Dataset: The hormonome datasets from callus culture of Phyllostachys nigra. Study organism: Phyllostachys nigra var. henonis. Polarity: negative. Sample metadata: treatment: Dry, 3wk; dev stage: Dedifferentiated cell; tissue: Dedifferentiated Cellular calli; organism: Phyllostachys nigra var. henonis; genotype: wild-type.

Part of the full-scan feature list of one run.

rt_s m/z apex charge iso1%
919 209.021 8.2e2 - -
920 214.063 1.5e3 - -
920 209.155 1.2e3 - -
921 214.003 1.7e3 - -
921 209.102 1.0e3 - -
922 209.057 1.5e3 - -
924 214.091 2.0e3 - -
924 214.081 1.5e3 - -
925 208.985 1.7e3 - -
927 209.102 1.2e3 - -
930 214.003 1.6e3 - -
930 214.072 1.7e3 - -
932 209.058 1.5e3 - -
933 209.155 1.3e3 - -
933 209.013 1.4e3 - -
936 209.058 1.1e3 - -
938 214.003 1.6e3 - -
939 214.063 1.4e3 - -
943 209.014 1.0e3 - -
943 208.985 1.3e3 - -
943 214.081 1.3e3 - -
944 209.057 1.7e3 - -
945 214.036 1.0e3 - -
945 208.985 1.6e3 - -
947 214.154 8.3e2 - -
948 214.080 1.2e3 - -
949 209.014 1.5e3 - -
952 214.072 1.7e3 - -
952 214.063 1.3e3 - -
954 214.003 2.1e3 - -
954 209.102 1.0e5 - -
957 214.072 1.3e3 - -
958 209.119 2.7e4 - -
958 214.182 1.3e3 - -
960 209.014 8.5e2 - -
962 214.150 1.1e3 - -
964 208.985 1.2e3 - -
964 214.154 1.4e3 - -
964 214.081 1.4e3 - -
965 214.003 1.4e3 - -
965 209.072 8.1e3 - -
967 214.072 1.2e3 - -
967 214.036 1.1e3 - -
967 209.082 4.9e5 - -
967 209.101 2.6e5 - -
968 214.080 7.8e2 - -
970 208.985 1.3e3 - -
970 209.155 1.1e3 - -
971 214.063 1.9e3 - -
973 214.153 1.4e3 - -
976 209.013 1.3e3 - -
977 209.155 1.4e3 - -
982 214.153 1.5e3 - -
983 214.003 1.6e3 - -
985 214.036 8.9e2 - -
987 209.014 1.1e3 - -
988 214.145 1.2e5 - -
990 209.021 8.1e2 - -
991 208.985 1.6e3 - -
991 214.003 1.8e3 - -
992 209.009 3.8e3 - -
992 209.155 1.4e3 - -
993 214.081 1.1e3 - -
995 214.153 2.4e3 - -
996 209.014 1.5e3 - -
997 214.153 1.5e3 - -
998 214.063 1.5e3 - -
1000 209.057 2.3e3 - -
1001 209.046 7.5e3 - -
1001 214.153 3.4e3 - -
1003 214.153 3.0e3 - -
1005 209.014 1.4e3 - -
1006 214.081 1.0e3 - -
1009 209.014 1.4e3 - -
1010 209.155 2.3e3 - -
1012 214.081 1.2e3 - -
1012 208.940 3.2e3 - -
1012 214.063 1.5e3 - -
1013 214.072 1.2e3 - -
1015 214.003 2.0e3 - -
1017 209.020 1.3e3 - -
1017 209.014 1.0e3 - -
1019 214.072 1.5e3 - -
1019 209.057 2.0e3 - -
1020 213.952 9.4e2 - -
1022 333.219 3.6e3 - -
1022 333.183 8.7e3 - -
1022 333.229 2.9e3 - -
1022 333.147 2.2e3 - -
1022 331.072 4.1e3 - -
1023 331.131 1.8e3 - -
1025 331.188 2.1e3 - -
1025 330.984 1.2e3 - -
1025 333.111 1.9e3 - -
1026 331.131 1.8e3 - -
1027 333.099 2.1e3 - -
1028 333.120 4.0e3 - -
1029 333.208 2.7e3 - -
1029 330.984 2.0e3 - -
1030 333.100 1.6e3 - -
1032 331.131 1.9e3 - -
1032 331.205 2.1e3 - -
1035 331.119 2.3e4 - -
1035 331.249 5.0e4 - -
1036 333.219 2.2e3 - -
1037 333.147 4.3e3 - -
1037 333.255 1.6e3 - -
1040 331.223 6.9e3 - -
1041 333.219 1.6e3 - -
1042 333.229 2.4e3 - -
1042 331.266 4.1e3 - -
1043 331.104 5.7e3 - -
1044 331.131 3.0e3 - -
1047 331.156 8.6e3 - -
1047 331.119 4.9e3 - -
1048 333.031 7.2e3 - -
1050 333.245 3.2e4 - -
1050 331.240 4.3e6 - -
1050 331.000 1.3e4 - -
1053 331.193 5.2e3 - -
1054 333.192 2.4e4 - -
1055 333.156 7.6e3 - -
1056 331.308 1.9e3 - -
1057 333.182 2.2e3 - -
1060 331.156 6.3e3 - -
1060 331.120 5.1e3 - -
1060 333.100 2.0e3 - -
1060 331.219 1.6e4 - -
1061 331.256 1.3e4 - -
1061 331.266 5.4e3 - -
1061 331.167 5.0e3 - -
1061 331.301 2.6e3 - -
1063 331.104 6.4e3 - -
1064 333.100 1.9e3 - -
1066 333.229 2.0e3 - -
1068 331.194 2.4e3 - -
1069 331.266 2.6e3 - -
1072 333.182 3.1e3 - -
1075 331.177 7.8e4 - -
1075 333.219 1.5e3 - -
1076 331.070 2.4e3 - -
1080 333.168 2.2e6 - -
1081 331.192 2.5e3 - -
1082 333.255 2.3e3 - -
1084 333.284 2.6e3 - -
1086 333.207 1.7e3 - -
1088 331.213 6.8e4 - -
1090 333.255 4.3e3 - -
1090 333.219 2.5e3 - -
1090 330.983 1.5e3 - -
1091 331.249 1.3e5 - -
1094 331.118 7.1e3 - -
1095 331.154 1.6e4 - -
1096 333.075 3.8e3 - -
1096 333.182 2.4e3 - -
1097 331.131 1.7e3 - -
1097 333.208 1.7e3 - -
1098 331.191 1.5e3 - -
1099 333.023 1.5e3 - -
1104 333.120 3.6e3 - -
1105 333.229 4.4e3 - -
1105 333.111 1.7e3 - -
1106 331.140 1.5e4 - -
1107 333.147 1.8e3 - -
1107 331.131 1.5e3 - -
1108 333.183 1.9e3 - -
1109 333.219 1.7e3 - -
1112 322.070 2.2e3 - -
1112 328.149 2.6e3 - -
1112 328.158 2.1e3 - -
1113 322.115 1.0e3 - -
1114 328.248 2.0e3 - -
1117 322.151 1.3e3 - -
1121 328.177 1.3e4 - -
1121 322.139 1.4e3 - -
1122 328.248 1.8e3 - -
1124 328.201 3.6e3 - -
1127 328.241 3.3e3 - -
1128 328.139 7.8e3 - -
1130 328.222 6.6e5 - -
1132 322.188 9.5e2 - -
1138 322.188 1.4e3 - -
1139 328.249 2.0e3 - -
1139 322.115 1.2e3 - -
1141 322.203 2.8e4 - -
1143 328.248 1.9e3 - -
1145 328.149 2.9e3 - -
1145 322.094 2.1e3 - -
1146 322.187 9.3e2 - -
1146 328.120 2.6e3 - -
1149 322.115 1.3e3 - -
1153 322.115 1.0e3 - -
1156 328.202 2.7e3 - -
1156 328.149 1.6e3 - -
1157 322.094 1.9e3 - -
1158 328.119 1.5e3 - -
1159 322.175 1.6e4 - -
1159 328.139 4.4e3 - -
1161 322.212 1.6e3 - -
1162 328.177 5.3e3 - -
1167 328.121 2.2e3 - -
1169 322.130 1.2e4 - -
1170 322.167 1.5e4 - -
1170 322.107 3.2e3 - -
1173 328.223 4.7e6 - -
1175 322.203 3.6e4 - -
1177 328.239 1.2e4 - -
1181 328.121 4.1e3 - -
1184 328.168 1.6e3 - -
1187 322.115 1.5e3 - -
1191 322.130 2.0e3 - -
1195 328.149 1.7e3 - -
1198 322.211 3.4e3 - -
1202 322.136 1.8e4 - -
1202 328.149 2.9e3 - -
1208 322.115 1.3e3 - -
1210 322.187 1.6e3 - -
1211 322.094 1.3e3 - -
1217 322.212 1.3e3 - -
1217 328.157 1.6e3 - -
1221 322.130 1.5e3 - -
1223 322.211 1.4e3 - -
1224 328.156 3.6e3 - -
